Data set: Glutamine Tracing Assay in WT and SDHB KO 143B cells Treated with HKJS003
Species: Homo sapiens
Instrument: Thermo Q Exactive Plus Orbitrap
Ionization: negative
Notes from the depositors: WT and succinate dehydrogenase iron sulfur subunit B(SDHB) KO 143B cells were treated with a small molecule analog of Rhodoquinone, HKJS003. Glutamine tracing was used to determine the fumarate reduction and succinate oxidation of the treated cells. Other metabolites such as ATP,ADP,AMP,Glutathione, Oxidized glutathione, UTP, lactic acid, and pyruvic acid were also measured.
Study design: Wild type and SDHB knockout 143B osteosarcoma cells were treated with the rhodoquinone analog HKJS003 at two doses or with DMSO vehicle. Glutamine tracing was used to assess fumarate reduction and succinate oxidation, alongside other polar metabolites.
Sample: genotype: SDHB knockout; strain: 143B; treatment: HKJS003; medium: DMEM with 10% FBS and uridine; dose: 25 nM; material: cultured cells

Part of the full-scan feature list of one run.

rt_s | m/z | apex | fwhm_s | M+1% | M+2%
321 | 140.046 | 1.1e5 | 10 | - | -
321 | 179.057 | 1.1e5 | 7 | - | -
321 | 84.019 | 1.0e5 | 6 | - | -
321 | 122.024 | 1.0e5 | 45 | - | -
321 | 169.051 | 9.9e4 | 7 | - | -
321 | 154.061 | 8.5e4 | 7 | - | -
321 | 72.992 | 8.4e4 | 9 | - | -
321 | 79.029 | 7.7e4 | 6 | - | -
321 | 97.003 | 7.4e4 | 7 | - | -
321 | 94.040 | 7.1e4 | 13 | - | -
321 | 176.057 | 7.0e4 | 10 | - | -
321 | 190.050 | 6.5e4 | 10 | - | -
321 | 149.054 | 6.3e4 | 11 | - | -
321 | 267.100 | 5.7e4 | 12 | - | -
321 | 159.102 | 5.6e4 | 6 | - | -
321 | 552.298 | 5.5e4 | 151 | - | -
321 | 282.111 | 5.2e4 | 9 | - | -
321 | 140.034 | 5.2e4 | 12 | - | -
322 | 76.003 | 3.0e5 | 10 | - | -
322 | 89.027 | 2.5e5 | 17 | - | -
322 | 130.081 | 2.1e5 | 7 | - | -
322 | 89.030 | 1.9e5 | 14 | - | -
322 | 178.903 | 6.5e4 | 32 | - | -
324 | 198.954 | 6.0e4 | 40 | - | -
324 | 323.157 | 5.6e4 | 11 | - | -
324 | 216.062 | 5.1e4 | 11 | - | -
324 | 131.088 | 4.8e4 | 13 | - | -
325 | 215.064 | 2.4e5 | 16 | - | -
325 | 219.077 | 2.2e5 | 17 | - | -
325 | 235.953 | 1.9e5 | 17 | - | -
325 | 283.164 | 1.7e5 | 16 | - | -
325 | 103.039 | 1.4e5 | 55 | - | -
325 | 170.079 | 1.2e5 | 11 | - | -
325 | 313.931 | 9.6e4 | 47 | - | -
325 | 276.044 | 6.6e4 | 17 | - | -
325 | 168.049 | 6.5e4 | 24 | - | -
325 | 144.110 | 6.5e4 | 42 | - | -
325 | 150.001 | 6.3e4 | 71 | - | -
325 | 105.988 | 5.8e4 | 6 | - | -
325 | 185.111 | 5.7e4 | 30 | - | -
